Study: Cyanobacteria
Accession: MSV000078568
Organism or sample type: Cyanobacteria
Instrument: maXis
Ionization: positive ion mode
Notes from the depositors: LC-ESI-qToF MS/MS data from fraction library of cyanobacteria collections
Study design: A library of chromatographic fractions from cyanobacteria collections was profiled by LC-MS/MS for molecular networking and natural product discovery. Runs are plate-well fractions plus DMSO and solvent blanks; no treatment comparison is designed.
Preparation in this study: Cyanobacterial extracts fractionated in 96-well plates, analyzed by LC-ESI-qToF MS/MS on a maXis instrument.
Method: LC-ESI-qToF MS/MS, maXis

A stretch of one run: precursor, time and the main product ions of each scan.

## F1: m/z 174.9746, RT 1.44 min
strong (>30%): 97.994 106.999 116.005 137.001 146.007
medium (5-30%): 52.951 90.984 98.992 107.996 108.997 114.978 117.006 119.041 134.979 136.981 137.997 139.993 141.065 147.005 155.017 156.959 174.973

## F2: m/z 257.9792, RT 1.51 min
strong (>30%): 178.947 196.955
medium (5-30%): 101.950 129.036 134.957 135.958 145.122 168.951 177.962 179.950 180.941 181.085 182.945 183.112 195.099 197.962 207.174 216.096 218.020 234.952 237.108 242.936

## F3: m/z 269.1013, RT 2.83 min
strong (>30%): 269.100
medium (5-30%): 119.032 193.084 223.093 251.088 252.090 267.119 267.159
weak (<5%): 122.061 139.063 140.055 151.070 176.074 182.085 191.959 206.958 224.114 232.084 233.080 250.196 253.088 266.801

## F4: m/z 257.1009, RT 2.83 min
strong (>30%): 257.100
medium (5-30%): 101.952 111.133 124.891 126.966 144.107 147.116 148.057 152.951 160.058 161.097 175.117 178.053 178.947 196.991 212.078 216.085 217.958 219.099 219.138 236.943 237.018

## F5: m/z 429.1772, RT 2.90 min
strong (>30%): 429.174
medium (5-30%): 109.099 135.043 137.058 156.072 205.127 223.065 225.046 253.113 263.948 265.136 271.093 279.069 287.109 300.153 319.112 331.663 349.218 354.228 365.657 389.183 393.222

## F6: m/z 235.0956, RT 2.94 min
strong (>30%): 235.094
medium (5-30%): 119.085 121.069 123.081 124.010 134.972 149.097 151.170 167.006 169.018 170.109 171.081 187.047 190.124 193.083 197.114 204.054 215.115 216.147 219.099 233.113 233.153

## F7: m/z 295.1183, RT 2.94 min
strong (>30%): 219.099
medium (5-30%): 100.076 109.099 121.064 133.067 147.080 160.138 161.093 168.111 185.092 210.059 220.098 233.152 234.159 237.114 237.153 275.196 279.101 293.098 293.131 293.208 295.116

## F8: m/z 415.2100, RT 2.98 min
strong (>30%): 219.099
medium (5-30%): 109.103 143.086 149.134 153.073 154.104 183.118 185.109 219.156 219.987 220.103 221.120 237.112 245.047 268.054 269.118 276.097 329.650 337.129 340.151 392.043 399.208

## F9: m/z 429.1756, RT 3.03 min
strong (>30%): 429.173
medium (5-30%): 111.043 159.042 185.135 191.106 195.079 201.079 207.104 207.141 220.102 231.127 265.073 311.072 316.203 331.989 347.231 349.196 391.211 392.705 412.155 426.341 427.170

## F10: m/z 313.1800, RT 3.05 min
strong (>30%): 313.177
medium (5-30%): 139.079 145.101 155.081 159.997 168.072 183.064 195.132 209.123 222.082 225.094 227.126 232.102 233.086 237.112 255.138 256.143 265.188 269.150 270.160 291.064 311.152

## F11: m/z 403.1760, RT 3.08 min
strong (>30%): 403.173
medium (5-30%): 401.186
weak (<5%): 172.122 185.141 195.115 229.125 243.102 263.066 296.129 301.140 307.113 319.113 329.176 352.099 369.161 371.188 372.159 385.156 385.203 387.136 393.359 401.151

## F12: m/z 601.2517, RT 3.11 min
strong (>30%): 313.176 601.247
medium (5-30%): 133.101 153.050 177.015 251.114 254.073 255.139 273.149 279.095 282.106 314.179 329.150 333.176 361.158 385.144 385.204 413.174 455.279 478.257 599.233 599.320

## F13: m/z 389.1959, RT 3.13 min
strong (>30%): 313.178 387.176
medium (5-30%): 124.041 163.109 173.099 195.079 197.137 206.043 207.101 218.122 219.141 279.078 283.154 290.070 291.139 301.139 314.182 328.166 329.133 329.167 352.241 387.269

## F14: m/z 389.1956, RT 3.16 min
strong (>30%): 313.177 387.178 389.194
medium (5-30%): 49.003 105.070 168.036 195.071 200.121 227.036 231.094 237.086 243.116 255.134 257.169 274.149 277.174 282.768 302.670 303.153 314.182 317.138 342.172

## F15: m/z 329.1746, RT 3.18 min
strong (>30%): 329.172
medium (5-30%): 111.083 121.099 134.032 136.082 137.065 173.034 193.097 200.144 201.054 203.100 205.130 221.134 235.175 240.118 249.107 285.041 285.124 287.127 293.180 320.154 327.154

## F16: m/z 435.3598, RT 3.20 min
strong (>30%): 143.118 433.217 435.357
medium (5-30%): 105.068 114.089 144.122 158.879 175.068 233.112 251.131 285.115 293.156 298.153 319.282 349.155 360.242 401.348 403.335 404.331 411.727 417.351 429.198

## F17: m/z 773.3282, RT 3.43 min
strong (>30%): 773.317
medium (5-30%): 95.051 155.121 181.122 189.086 217.111 235.096 251.134 291.187 382.151 385.147 410.231 411.161 415.208 436.141 437.222 439.205 455.203 458.227 557.212 583.234 584.245

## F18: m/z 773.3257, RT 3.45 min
strong (>30%): 773.320
medium (5-30%): 135.083 169.096 187.120 213.077 233.119 266.168 315.234 339.190 353.172 385.145 386.138 390.338 393.192 411.162 421.255 434.229 517.095 538.161 557.215 688.824 769.362

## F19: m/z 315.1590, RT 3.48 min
strong (>30%): 313.176 315.158
medium (5-30%): 121.066 129.058 131.086 141.074 143.086 154.096 157.099 162.972 189.169 199.111 214.108 225.130 241.120 241.155 250.176 253.157 277.180 291.098 297.189 299.198

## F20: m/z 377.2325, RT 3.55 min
strong (>30%): 375.214 377.230
medium (5-30%): 95.088 109.099 149.095 161.107 188.101 195.113 213.073 226.961 228.117 258.960 269.207 313.170 325.231 335.679 337.147 343.226 358.213 374.304 375.139 375.306

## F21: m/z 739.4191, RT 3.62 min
strong (>30%): 381.201
medium (5-30%): 121.102 137.065 149.093 149.114 165.054 177.087 230.000 247.138 248.037 253.068 345.168 348.140 363.062 376.341 382.209 383.211 425.142 433.258 631.266 669.389 676.194

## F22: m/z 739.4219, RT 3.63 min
strong (>30%): 381.204
medium (5-30%): 160.083 290.155 333.317 361.131 377.174 377.232 381.140 382.205 397.408 403.062 483.665 520.064 526.762 554.101 562.320 601.316 723.383 724.442 737.363 737.402 739.426

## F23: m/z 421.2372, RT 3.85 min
strong (>30%): 421.235
medium (5-30%): 110.110 119.045 124.090 153.088 157.118 167.106 217.204 223.122 235.102 253.167 267.133 272.146 295.205 315.172 342.250 367.746 382.151 385.255 417.218 419.154 419.239

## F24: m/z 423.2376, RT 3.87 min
strong (>30%): 421.234 423.235
medium (5-30%): 198.138 209.148 221.117 229.207 245.134 251.141 254.108 279.990 303.053 308.140 309.973 313.209 335.181 357.212 380.663 382.689 390.999 417.169 420.242 421.333

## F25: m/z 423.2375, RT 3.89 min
strong (>30%): 423.236
medium (5-30%): 421.243
weak (<5%): 104.035 135.114 149.095 171.082 207.096 215.061 216.061 231.138 238.161 279.737 315.139 321.998 329.109 342.107 352.167 365.144 378.879 385.681 405.151 417.967

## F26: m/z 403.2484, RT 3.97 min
strong (>30%): 403.245
medium (5-30%): 277.181 351.215 401.226
weak (<5%): 125.061 125.103 159.135 177.129 187.085 193.019 247.067 253.160 254.165 278.180 279.182 317.103 352.219 361.680 364.171 367.708 369.152 383.231

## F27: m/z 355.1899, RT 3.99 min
strong (>30%): 355.188
medium (5-30%): 289.169 295.169 314.181
weak (<5%): 133.100 139.044 140.883 159.080 197.114 198.099 220.939 267.006 275.202 276.077 285.135 291.057 302.197 311.169 331.293 335.223 338.794 353.314

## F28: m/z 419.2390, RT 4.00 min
strong (>30%): 63.951 119.082 163.076 166.119 189.167 211.165 217.071 226.107 233.137 247.057 278.185 281.210 313.209 351.212 371.070 379.110 384.247 398.250 417.224 417.264 417.339 419.245

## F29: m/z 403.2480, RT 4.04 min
strong (>30%): 403.247
medium (5-30%): 131.081 137.058 277.180 278.181 351.216 352.219 382.254 401.230
weak (<5%): 132.090 165.108 179.121 193.092 201.116 208.140 249.181 264.171 339.186 343.182 359.186 383.251 401.277

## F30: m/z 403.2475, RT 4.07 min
strong (>30%): 403.245
medium (5-30%): 185.128 277.190 382.245 383.244 401.226
weak (<5%): 133.091 171.075 197.117 207.122 211.113 218.120 233.068 255.175 289.000 290.277 293.085 297.130 324.148 351.211 400.245 400.362

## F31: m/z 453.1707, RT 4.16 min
strong (>30%): 453.165
medium (5-30%): 57.993 128.092 153.063 173.129 198.130 220.939 250.051 253.081 253.116 261.175 273.175 282.133 297.222 301.144 303.223 321.873 373.170 387.187 434.248 450.189 451.255

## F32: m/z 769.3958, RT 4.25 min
strong (>30%): 437.194
medium (5-30%): 107.969 193.081 234.142 343.226 355.188 355.290 384.205 398.835 424.076 438.194 439.189 439.252 515.753 517.273 530.607 597.176 612.831 624.211 648.252 668.907 715.851

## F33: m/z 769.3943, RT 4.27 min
strong (>30%): 437.193
medium (5-30%): 174.049 226.952 355.189 356.189 359.197 375.238 405.812 438.197 681.972
weak (<5%): 183.099 191.080 212.162 227.138 332.152 367.204 372.283 417.180 530.983 543.062 672.003 727.028

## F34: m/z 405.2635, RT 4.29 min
strong (>30%): 403.245 405.262
medium (5-30%): 143.083 175.080 269.111 286.141 353.194 402.233
weak (<5%): 91.056 168.106 184.997 193.050 216.155 235.068 241.118 352.245 353.430 357.159 357.750 364.178 369.132 375.184

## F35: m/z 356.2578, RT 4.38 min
strong (>30%): 356.258
medium (5-30%): 109.104 135.055 156.039 162.056 175.135 198.940 203.253 219.023 249.208 273.145 273.906 287.149 288.922 306.190 313.167 315.153 334.995 336.176 341.694 354.237 354.273

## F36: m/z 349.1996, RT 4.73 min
strong (>30%): 349.196
medium (5-30%): 135.124 140.107 161.130 164.150 165.159 167.070 175.153 196.090 213.096 221.031 221.128 235.080 247.104 270.278 293.099 304.149 319.193 329.000 331.260 332.674 333.652

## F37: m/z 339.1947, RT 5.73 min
strong (>30%): 339.195
medium (5-30%): 137.090 165.092 180.095 180.116 301.219 308.891 310.976 316.943 323.200 337.252
weak (<5%): 184.126 207.153 209.019 259.136 277.120 281.117 284.081 306.144 318.241 324.187 336.172

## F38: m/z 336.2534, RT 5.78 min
strong (>30%): 165.112 194.111 318.240 336.252
medium (5-30%): 105.085 133.068 136.070 164.038 164.107 166.113 167.116 168.173 177.124 184.062 206.123 214.222 220.132 234.141 247.140 313.226 319.240 334.214

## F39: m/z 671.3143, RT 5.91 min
strong (>30%): 206.115 226.946 480.217 519.261 593.273 669.414
medium (5-30%): 189.025 211.107 222.931 292.125 294.736 295.081 323.135 410.166 435.172 479.232 507.227 548.250 586.321 594.296 621.274 660.986

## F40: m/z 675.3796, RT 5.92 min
strong (>30%): 675.377
medium (5-30%): 479.234
weak (<5%): 127.087 179.112 235.090 368.204 407.197 414.187 421.171 424.260 435.163 436.171 447.254 481.224 507.219 519.258 536.800 634.856 637.181 650.351 657.372 672.309

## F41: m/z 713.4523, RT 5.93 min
strong (>30%): 713.445
medium (5-30%): 189.159 221.048 257.042 342.173 372.190 373.189 397.289 405.175 412.277 457.222 489.165 490.830 493.201 495.799 496.216 543.271 560.773 569.341 593.339 651.365 710.344

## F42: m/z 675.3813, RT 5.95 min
strong (>30%): 675.374
weak (<5%): 181.119 202.139 205.190 207.090 227.132 290.158 345.202 371.212 417.258 435.165 444.262 479.233 502.250 507.222 508.226 519.262 529.795 586.329 605.334 671.423 672.402

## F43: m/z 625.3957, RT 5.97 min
strong (>30%): 625.391
medium (5-30%): 119.084 160.991 167.106 220.144 225.049 226.955 241.075 272.961 370.173 371.208 394.991 416.202 469.181 484.290 497.302 511.777 558.306 605.908 619.846 623.350 623.391

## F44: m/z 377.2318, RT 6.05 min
strong (>30%): 377.229
medium (5-30%): 149.097 182.077 221.027 242.923 266.850 279.221 299.166 301.022 318.166 333.717 368.750 369.258
weak (<5%): 145.942 201.051 219.058 231.947 235.123 282.192 330.879 372.397 375.179

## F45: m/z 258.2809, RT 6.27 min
strong (>30%): 256.300 258.278
medium (5-30%): 256.260
weak (<5%): 99.079 105.066 123.112 135.078 154.190 178.986 196.916 197.190 198.918 198.940 214.161 219.102 224.125 228.105 231.209 240.272 241.026 244.166

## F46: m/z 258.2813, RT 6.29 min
strong (>30%): 258.279
medium (5-30%): 111.127 256.268 256.299
weak (<5%): 102.057 105.070 125.997 149.129 161.041 170.011 176.108 183.120 186.073 187.979 211.959 212.017 217.946 219.109 223.131 228.063 240.278 247.110

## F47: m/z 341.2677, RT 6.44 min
strong (>30%): 341.265
medium (5-30%): 298.098
weak (<5%): 127.117 157.100 164.081 165.069 168.160 187.117 215.143 244.125 249.132 263.079 264.119 277.024 279.241 294.904 299.164 300.277 319.247 327.205 329.668 339.251

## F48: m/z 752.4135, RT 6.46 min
strong (>30%): 752.411
medium (5-30%): 147.090 243.939 255.077 349.160 350.170 351.167 394.336 396.905 412.297 423.801 526.174 540.261 567.278 574.834 644.249 649.823 665.077 694.383 750.390
weak (<5%): 164.107 226.949

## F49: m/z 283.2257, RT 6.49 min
strong (>30%): 283.224
medium (5-30%): 111.083 123.123 199.069 212.130 229.059 241.165 251.128 255.134 272.159
weak (<5%): 137.096 161.132 165.930 167.147 206.166 240.920 245.230 245.898 248.150 270.956 281.178 281.244

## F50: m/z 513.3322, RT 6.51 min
strong (>30%): 416.279 513.329
medium (5-30%): 137.138 221.063 223.130 257.958 263.088 265.152 283.223 317.694 363.108 417.285 418.283 419.277 445.257 469.355 483.286 484.751 504.344 511.370
weak (<5%): 192.149 255.134

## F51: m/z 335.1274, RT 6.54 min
strong (>30%): 335.126
medium (5-30%): 123.118 151.095 163.109 163.145 164.087 195.094 205.196 219.138 232.139 235.099 238.210 245.243 257.109 258.276 281.241 282.109 287.163 319.288 333.129 333.171 333.207

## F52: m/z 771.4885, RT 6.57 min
strong (>30%): 771.484
medium (5-30%): 95.048 135.006 158.962 161.054 201.153 257.134 271.248 276.008 282.186 293.208 345.176 358.210 409.328 430.932 489.294 505.203 514.957 522.350 572.390 601.400 686.382

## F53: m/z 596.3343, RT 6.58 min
strong (>30%): 596.329
medium (5-30%): 144.171 155.103 183.096 234.949 262.182 263.132 270.985 320.252 363.184 376.213 383.182 401.211 480.335 505.261 515.341 521.608 535.385 547.216 586.889 593.358 594.270

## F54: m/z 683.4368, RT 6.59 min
strong (>30%): 683.431
medium (5-30%): 105.070 152.062 158.962 223.095 226.945 271.159 305.219 310.155 335.128 338.164 367.204 375.176 426.296 548.390 549.714 557.286 641.836 649.422 669.426 680.420 681.930

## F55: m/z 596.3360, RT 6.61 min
strong (>30%): 95.063 167.124 179.151 199.120 226.948 282.161 287.155 302.139 356.197 363.297 365.193 375.056 433.244 465.833 481.325 483.249 517.724 526.753 558.367 589.384 593.329 594.439

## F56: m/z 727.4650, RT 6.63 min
strong (>30%): 727.457
weak (<5%): 105.066 127.069 128.956 151.072 168.142 199.139 253.166 272.179 277.173 288.168 293.057 564.275 601.316 633.944 671.383 691.903 704.562 709.728 723.529 724.509 725.430

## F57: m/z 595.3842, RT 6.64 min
strong (>30%): 595.380
medium (5-30%): 141.128 231.094 232.196 235.117 246.151 249.129 358.318 363.180 386.177 396.278 457.349 469.220 470.868 476.013 484.268 489.790 495.103 574.825 578.850 593.280 593.344

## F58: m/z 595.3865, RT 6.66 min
strong (>30%): 595.381
medium (5-30%): 549.319
weak (<5%): 109.066 151.109 200.144 201.111 243.128 273.139 287.075 293.157 314.224 320.233 363.189 379.192 414.211 447.861 496.815 511.263 524.695 553.066 564.839 572.790

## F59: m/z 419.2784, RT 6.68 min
strong (>30%): 419.276
medium (5-30%): 117.049 161.097 177.158 194.086 203.102 257.010 271.179 284.162 285.163 285.953 288.929 311.661 329.759 337.242 339.219 353.214 362.032 371.335 373.178 385.307 397.357

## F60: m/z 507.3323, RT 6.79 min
strong (>30%): 507.329
medium (5-30%): 421.218
weak (<5%): 136.056 155.071 157.073 171.068 185.081 208.128 214.120 218.073 237.022 243.117 249.148 253.137 259.116 305.191 331.181 354.029 391.066 437.226 460.206 504.590

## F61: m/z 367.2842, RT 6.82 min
strong (>30%): 367.281
medium (5-30%): 205.167 227.120 227.141 298.275 321.177 344.009 365.284

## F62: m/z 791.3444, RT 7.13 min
strong (>30%): 678.253 789.344 791.342
medium (5-30%): 157.100 193.092 418.276 445.165 448.072 459.105 460.245 461.150 476.192 565.289 581.205 626.754 650.103 662.261 664.224 674.260 676.259 677.266 679.245

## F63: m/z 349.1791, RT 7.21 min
strong (>30%): 349.178
medium (5-30%): 107.077 127.146 133.094 145.109 151.095 171.027 207.176 223.211 235.131 257.192 258.124 270.313 271.319 298.180 311.253 327.024 333.299 334.278
weak (<5%): 287.277 291.163 302.208
